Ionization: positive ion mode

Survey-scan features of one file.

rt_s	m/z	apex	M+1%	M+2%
42	146.166	2.5e2	9	-
43	114.989	1.6e2	-	-
43	223.989	4.6e2	-	-
43	200.973	3.4e2	-	-
43	198.940	3.0e2	-	-
43	182.963	2.8e2	-	-
43	111.012	2.7e2	-	-
43	112.008	2.7e2	-	-
43	128.021	2.0e2	-	-
43	125.988	1.7e2	-	-
43	225.990	1.7e2	-	-
43	151.037	1.5e2	-	-
43	224.993	1.5e2	-	-
43	426.901	1.3e2	-	-
43	382.927	1.3e2	-	-
43	312.918	1.2e2	-	-
44	110.003	7.6e2	-	-
45	114.102	3.9e2	-	-
45	131.129	3.8e2	-	-
46	320.866	7.3e2	-	-
47	209.012	1.6e2	-	-
47	290.846	3.2e3	-	-
47	716.616	7.4e2	-	-
47	632.655	7.3e2	-	-
47	380.769	6.4e2	-	-
47	460.769	5.5e2	-	-
47	800.582	5.3e2	-	-
47	634.657	4.9e2	-	-
47	548.696	4.4e2	-	-
47	464.729	4.1e2	-	-
47	884.545	3.9e2	-	-
47	886.543	3.5e2	-	-
47	382.766	3.1e2	-	-
47	970.502	2.9e2	-	-
47	722.583	2.8e2	-	-
47	1136.437	2.7e2	-	-
47	466.727	2.3e2	-	-
47	890.513	2.3e2	-	-
47	1222.400	2.1e2	-	-
47	546.731	2.0e2	-	-
47	804.577	1.9e2	-	-
47	1056.463	1.8e2	-	-
47	972.496	1.7e2	-	-
47	616.676	1.4e2	-	-
48	206.881	1.8e3	-	-
48	542.732	1.5e3	9	52
48	458.769	1.1e3	-	-
48	292.848	1.1e3	-	-
48	122.923	1.1e3	-	-
48	208.887	6.5e2	-	-
48	796.618	2.5e2	-	-
48	374.811	2.5e2	-	-
48	124.925	2.4e2	-	-
48	700.639	1.5e2	-	-
48	534.705	5.7e2	-	-
48	954.524	1.6e2	-	-
49	251.031	1.5e3	-	-
49	112.896	5.5e2	-	-
49	181.963	5.2e2	-	-
49	114.895	3.2e2	-	-
49	334.994	2.9e2	-	-
49	222.988	1.4e3	-	-
49	208.973	1.1e3	-	-
49	253.033	3.0e2	-	-
50	213.075	6.2e2	-	-
50	323.942	4.3e2	-	-
50	176.124	3.4e2	-	-
50	222.029	2.1e2	-	-
50	240.868	3.7e2	-	-
50	139.916	2.8e2	-	-
50	543.722	2.5e2	-	-
51	147.075	4.3e2	-	-
51	104.101	6.6e2	-	-
52	148.060	4.1e2	-	-
52	159.079	1.4e2	-	-
52	219.027	1.6e2	-	-
52	214.062	1.2e2	-	-
53	455.117	4.9e2	-	-
54	353.084	1.7e2	-	-
55	263.016	5.4e2	-	-
55	117.072	2.5e2	-	-
55	427.098	1.4e2	-	-
55	517.007	1.4e2	-	-
56	458.188	5.4e2	-	-
56	723.200	5.3e2	-	-
56	383.082	4.9e2	20	-
56	490.179	2.7e2	-	-
56	325.114	2.7e2	-	-
56	783.219	1.9e2	-	-
56	117.074	1.9e2	-	-
56	279.044	1.4e2	-	-
56	382.081	6.9e2	-	-
56	543.133	6.0e2	21	-
56	664.119	4.0e2	26	-
56	348.073	1.9e2	-	-
56	127.040	1.7e2	-	-
56	261.037	1.5e2	-	-
56	365.100	1.4e2	-	-
56	145.051	1.2e2	-	-
56	256.084	1.2e2	-	-
